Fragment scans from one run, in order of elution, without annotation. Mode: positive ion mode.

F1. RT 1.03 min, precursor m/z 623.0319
strong (>30%): 477.9893 540.0064 558.0179 623.0334
medium (5-30%): 289.9446 331.9533 351.9594 393.9699 413.9767 415.9732 455.9871 457.9826 475.9929 541.0080

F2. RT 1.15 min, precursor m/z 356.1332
strong (>30%): 132.0831 133.0499
medium (5-30%): 107.0536 130.0530 130.0705 133.0890 178.0868 196.1553 197.1312 253.1115 264.1197 282.0725 292.1169 310.1271

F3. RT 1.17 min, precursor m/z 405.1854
strong (>30%): 133.0515 144.1023 262.1279
medium (5-30%): 121.9610 128.0857 128.1073 134.0565 181.0007 187.0737 244.1165 246.0898 263.1307 272.0204 388.1740

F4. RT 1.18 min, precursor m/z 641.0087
strong (>30%): 602.0268
medium (5-30%): 186.0800 231.0953 291.1209 297.1340 407.0715 407.1453 411.2175 455.9754 460.9715 517.9516 518.0255 603.0205 622.0128

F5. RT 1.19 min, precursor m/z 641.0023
strong (>30%): 602.0211
medium (5-30%): 305.1019 313.1255 339.1338 369.0647 432.9722 467.1344 476.9846 561.9970 603.0403 609.1183 622.0278 638.0211 641.0080

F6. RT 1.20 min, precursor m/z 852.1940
strong (>30%): 229.1540 231.1705 622.0298
medium (5-30%): 116.0727 230.1589 232.1739 623.0306
weak (<5%): 132.0966 213.1644 808.0141

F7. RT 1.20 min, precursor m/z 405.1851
strong (>30%): 262.1243
medium (5-30%): 102.0570 115.0466 128.0757 133.0509 144.1044 159.1050 166.0867 173.1426 244.1189 245.1182 246.0838 263.1367 315.0974

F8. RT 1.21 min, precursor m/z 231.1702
strong (>30%): 116.0730
medium (5-30%): 107.0639 111.0461 111.0684 115.0601 117.0760 189.0596
weak (<5%): 97.0839 128.9507 132.1041 143.0172 176.1416 192.0171 215.1469

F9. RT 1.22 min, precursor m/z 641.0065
strong (>30%): 602.0254
medium (5-30%): 231.1693 243.1365 293.1680 339.1360 352.1913 385.1338 412.0327 494.2349 539.9988 603.0314 608.1243 639.1906 641.0125

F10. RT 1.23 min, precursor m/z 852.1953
strong (>30%): 116.0725 229.1555 231.1697 622.0338
medium (5-30%): 117.0802 132.1032 230.1557 232.1686 623.0323 808.0016
weak (<5%): 185.1640 214.1655 237.2543 701.1848

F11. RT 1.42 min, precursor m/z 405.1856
strong (>30%): 144.1024 262.1298
medium (5-30%): 98.0993 128.0749 133.0520 145.1082 176.0577 216.1270 222.0524 230.1430 244.1174 246.1002 263.1319 323.1974

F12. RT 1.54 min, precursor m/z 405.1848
strong (>30%): 144.1030 262.1279
medium (5-30%): 98.1011 128.0726 163.0116 240.1052 241.1625 244.1196 246.0946 247.1305 248.0798 263.1312 301.1216 405.1818

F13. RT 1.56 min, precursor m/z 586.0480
strong (>30%): 558.0173 586.0410
medium (5-30%): 187.1213 231.0396 285.9499 325.0956 380.9911 381.0748 411.9835 413.9804 455.9975 475.9965 494.0108 559.0227

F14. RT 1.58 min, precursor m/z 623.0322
strong (>30%): 477.9886 540.0057 558.0158 623.0319
medium (5-30%): 289.9427 331.9526 351.9594 393.9706 413.9760 415.9718 455.9865 457.9803 475.9930 541.0083

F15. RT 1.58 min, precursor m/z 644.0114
strong (>30%): 602.0204 644.0152
medium (5-30%): 287.1964 297.0825 346.2480 448.1541 517.9948 537.9958 582.0168 601.9319 601.9752 603.0238 637.9755 639.9645

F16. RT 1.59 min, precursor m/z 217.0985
strong (>30%): 144.0830
medium (5-30%): 115.0563 117.0722 130.0711 143.0758 145.0816 149.0725 169.0778 171.0935 171.9170 172.0681 173.0872 177.0609 194.9447

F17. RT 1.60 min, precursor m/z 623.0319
strong (>30%): 477.9886 540.0055 558.0162 623.0314
medium (5-30%): 289.9422 331.9535 351.9594 393.9696 413.9751 415.9734 455.9861 457.9819 475.9929 541.0089

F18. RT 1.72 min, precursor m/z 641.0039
strong (>30%): 602.0243
medium (5-30%): 136.0697 213.1274 251.1245 330.1046 376.0909 401.1370 448.0205 518.0081 529.5528 537.1457 603.0192 604.0286 640.9964

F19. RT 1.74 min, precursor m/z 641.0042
strong (>30%): 602.0249
medium (5-30%): 230.1102 248.1289 248.9961 393.9755 437.0807 455.9957 467.0546 496.9868 518.0046 535.0115 540.0125 582.0159 603.0255

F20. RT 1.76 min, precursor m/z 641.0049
strong (>30%): 602.0222
medium (5-30%): 112.0733 308.1183 455.9847 505.2936 506.2471 518.0019 540.0111 597.1978 603.0290 622.0169 637.9538 638.2915 641.0045

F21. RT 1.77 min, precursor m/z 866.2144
strong (>30%): 245.1875 622.0302
medium (5-30%): 186.9877 244.1130 246.1865 247.0882 247.1913 491.9503 546.1013 643.9883
weak (<5%): 291.1753 357.0104 540.0018 568.2378

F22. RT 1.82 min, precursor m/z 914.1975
strong (>30%): 136.0762 293.1709 294.1758 295.1773 644.0106
medium (5-30%): 278.1421 291.1568 293.0998 296.1083 296.1572 523.1223 616.6392 622.0234 645.0097

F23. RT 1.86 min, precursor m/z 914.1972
strong (>30%): 293.1711
medium (5-30%): 136.0783 249.1574 291.1513 293.1005 294.1747 295.1613 573.3998 622.0286 644.0076 644.9991
weak (<5%): 295.0807 380.1324

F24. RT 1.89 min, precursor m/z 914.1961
strong (>30%): 293.1721 295.1641
medium (5-30%): 136.0777 137.0793 295.1101 622.0247 644.0120
weak (<5%): 294.1833 296.1745 296.2066

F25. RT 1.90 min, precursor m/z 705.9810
strong (>30%): 602.0273 644.0049 705.9802
medium (5-30%): 311.0462 354.1135 413.0661 475.0990 499.1368 582.0131 603.0364 622.0294 645.0140 685.9681 686.0298

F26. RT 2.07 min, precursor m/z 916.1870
strong (>30%): 136.0774 293.1712 295.1642
medium (5-30%): 137.0776 249.1577 294.1816 296.1694 297.1662 622.0327 644.0111
weak (<5%): 121.0652 294.1536

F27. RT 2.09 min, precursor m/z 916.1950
strong (>30%): 136.0774 295.1668
medium (5-30%): 278.1390 293.1690 294.1786 296.1670 622.0223 644.0109
weak (<5%): 121.0661 291.1760 645.0242

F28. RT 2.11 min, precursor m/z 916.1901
strong (>30%): 136.0780 293.1747 295.1646
medium (5-30%): 132.1013 275.1591 278.1426 293.1352 296.1687 297.1581 423.1436 622.0344 644.0081 645.0024
weak (<5%): 233.0722

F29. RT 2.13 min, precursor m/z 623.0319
strong (>30%): 477.9896 540.0054 558.0168 623.0320
medium (5-30%): 289.9432 331.9532 351.9596 393.9705 413.9762 415.9719 455.9856 457.9810 475.9948 541.0084

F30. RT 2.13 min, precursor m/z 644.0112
strong (>30%): 602.0257 644.0098
medium (5-30%): 167.0372 225.1040 266.9195 295.0638 352.9608 392.0635 427.9931 455.9927 456.9977 457.9921 543.0137 603.0296

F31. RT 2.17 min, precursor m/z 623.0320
strong (>30%): 477.9893 540.0062 623.0319
medium (5-30%): 289.9424 331.9535 351.9596 393.9706 413.9762 415.9715 455.9871 457.9832 475.9932 541.0090 558.0164

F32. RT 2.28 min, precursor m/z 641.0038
strong (>30%): 602.0192
medium (5-30%): 209.1242 213.1060 310.1222 358.1169 453.1268 455.9824 519.0098 521.1423 538.6038 542.0159 581.9998 583.0106 603.0335

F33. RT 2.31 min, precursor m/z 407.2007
strong (>30%): 130.0882 248.1133
medium (5-30%): 144.1024 164.1065 175.1087 196.1309 213.1288 230.0987 230.1328 231.1015 243.1586 244.1198 249.1142 262.1285

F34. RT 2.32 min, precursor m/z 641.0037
strong (>30%): 602.0186
medium (5-30%): 245.2000 268.0839 301.0026 317.1771 320.2521 341.2516 430.1886 509.2202 534.1145 537.9865 540.0225 603.0206 641.0102

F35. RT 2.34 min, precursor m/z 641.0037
strong (>30%): 602.0216
medium (5-30%): 217.0893 231.0734 269.1089 301.0647 302.0908 380.1153 393.1784 463.9911 499.9957 518.0126 582.0302 603.0245 640.9958

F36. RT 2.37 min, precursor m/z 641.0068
strong (>30%): 602.0189
medium (5-30%): 205.0809 259.0766 279.1087 301.0750 365.1779 373.9526 427.1863 454.0030 539.9993 582.0214 603.0297 622.0307 641.0079

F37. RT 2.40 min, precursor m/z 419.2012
strong (>30%): 133.0513 258.1355 276.1423
medium (5-30%): 98.0994 141.0963 141.1373 144.1038 171.1242 190.1195 203.0358 218.0781 230.1292 275.1099 277.1494

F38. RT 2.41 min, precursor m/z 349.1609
strong (>30%): 162.0769 190.0706
medium (5-30%): 110.0629 120.0868 124.0387 136.0745 142.0558 144.0673 154.0502 172.0625 187.0813 188.1109 188.1389 191.0712

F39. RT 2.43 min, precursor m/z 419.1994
strong (>30%): 133.0517 144.1015 276.1431
medium (5-30%): 98.1007 116.0728 128.0740 136.0729 145.1082 162.0965 181.1170 187.0688 208.0595 221.1510 258.1304

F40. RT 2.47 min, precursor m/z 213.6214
strong (>30%): 110.0742
medium (5-30%): 95.0651 122.0741 130.0871 138.0677 141.1037 145.1039 178.1366 185.0702
weak (<5%): 131.0885 150.0683

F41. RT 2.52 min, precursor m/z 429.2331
strong (>30%): 187.1084
medium (5-30%): 116.0718 120.0839 134.1044 162.0932 188.1129 197.1311 201.0827 213.1217 213.1588 214.1203 215.1011 215.1378 292.1401

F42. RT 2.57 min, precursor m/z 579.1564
strong (>30%): 293.1674 301.0719
medium (5-30%): 136.0776 141.0715 159.1206 291.1522 294.1810 302.0685 303.0685 307.1553 309.1185 310.1787 359.1348 381.1418

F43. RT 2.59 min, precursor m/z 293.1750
strong (>30%): 145.0493 202.1071
medium (5-30%): 97.0674 99.0504 102.0787 102.0950 110.0767 119.0485 123.1174 136.0779 201.1276 203.1100 272.0856 293.1729

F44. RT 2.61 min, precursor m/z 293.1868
strong (>30%): 102.0945 202.1078
medium (5-30%): 123.1192 136.0791 145.0527 193.1401 203.1113 228.1255
weak (<5%): 128.1089 173.0946 274.1065

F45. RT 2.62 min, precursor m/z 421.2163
strong (>30%): 133.0517 276.1441
medium (5-30%): 98.1008 144.0810 144.1066 175.1090 220.0966 237.1189 258.1287 262.1286 277.1475 278.1509 280.1622 421.2126

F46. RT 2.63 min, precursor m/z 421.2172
strong (>30%): 133.0508 144.1032 258.1347 262.1278 276.1430
medium (5-30%): 98.1015 134.0538 145.1062 209.1304 224.0524 243.1747 244.1189 263.1312 277.1442

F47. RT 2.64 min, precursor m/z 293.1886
strong (>30%): 102.0938 202.1093
medium (5-30%): 123.1194 136.0761 143.0847 145.0504 185.0925 203.1085
weak (<5%): 119.0525 156.0804 181.0088 183.1184 193.1429 291.1576

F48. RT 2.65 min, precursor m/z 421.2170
strong (>30%): 133.0506 144.1047 262.1281 276.1422
medium (5-30%): 98.1007 145.1059 216.1215 220.0965 224.0551 230.1417 244.1178 258.1325 263.1318 277.1434

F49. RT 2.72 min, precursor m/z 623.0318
strong (>30%): 477.9882 540.0057 558.0172 623.0316
medium (5-30%): 289.9436 331.9528 351.9603 393.9699 413.9769 415.9714 455.9867 457.9812 475.9931 541.0095

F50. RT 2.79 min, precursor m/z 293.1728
strong (>30%): 293.1719
medium (5-30%): 136.0759 145.0519 202.1054 275.1591
weak (<5%): 99.0475 102.0954 107.0909 110.0715 119.0882 135.0558 167.0292 189.1250 291.1478

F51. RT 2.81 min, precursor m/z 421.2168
strong (>30%): 133.0509 144.1034 262.1281
medium (5-30%): 98.1005 244.1171 263.1307
weak (<5%): 216.1247

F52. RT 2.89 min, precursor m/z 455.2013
strong (>30%): 133.0512 144.1034 262.1278
medium (5-30%): 98.0985 178.0868 215.1400 228.1345 239.0879 243.1363 244.1174 263.1340
weak (<5%): 145.1091 216.1221

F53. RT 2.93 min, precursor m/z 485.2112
strong (>30%): 133.0506 136.0775 148.0764 326.1231
medium (5-30%): 121.0707 134.0558 143.1211 162.0916 194.0830 213.1216 280.1180 307.1651 308.1085 327.1198

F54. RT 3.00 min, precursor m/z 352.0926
strong (>30%): 324.0992
medium (5-30%): 116.0756 131.0847 187.0504 193.0998 205.0620 225.1328 251.0841 255.0709 296.1028 306.0843 325.0979 334.0783 352.0932

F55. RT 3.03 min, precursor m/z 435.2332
strong (>30%): 133.0509 276.1445
medium (5-30%): 98.0988 134.0562 144.1043 201.1243 234.1072 258.1337 277.1497 435.2327
weak (<5%): 115.0405 230.1382 257.1860 259.1409

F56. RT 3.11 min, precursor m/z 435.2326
strong (>30%): 133.0512 276.1439
medium (5-30%): 98.0998 144.1038 258.1327 277.1472
weak (<5%): 161.0460

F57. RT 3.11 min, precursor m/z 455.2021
strong (>30%): 132.0823 178.0868 296.1117
medium (5-30%): 120.0835 133.0865 179.0896 200.1374 278.1022 291.1710 297.1164
weak (<5%): 298.1273 344.1306

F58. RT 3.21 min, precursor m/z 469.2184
strong (>30%): 116.0720 133.0518 144.1028 214.1568 242.1501 258.1331 276.1425
medium (5-30%): 129.0643 134.0537 178.0921 193.1041 196.1455 197.1282 243.1344

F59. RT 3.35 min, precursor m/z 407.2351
strong (>30%): 103.0420 112.1159 120.0840 128.1070 152.9774 183.1140 213.1593 214.1169 234.1157 262.1222 278.1043 289.1844 389.2033 405.1928

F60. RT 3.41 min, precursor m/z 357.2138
strong (>30%): 123.1186 159.0657 202.1080 216.1235
medium (5-30%): 163.1469 173.1349 177.1615 191.1838 217.1309 233.1558 245.1465 285.1792 324.2081 341.2337

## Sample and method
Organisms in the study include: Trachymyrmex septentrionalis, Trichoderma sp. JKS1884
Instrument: maXis
Sample: time: day 0; material: fungus garden; extract: dichloromethane:methanol 2:1; treatment: PBS control
Title: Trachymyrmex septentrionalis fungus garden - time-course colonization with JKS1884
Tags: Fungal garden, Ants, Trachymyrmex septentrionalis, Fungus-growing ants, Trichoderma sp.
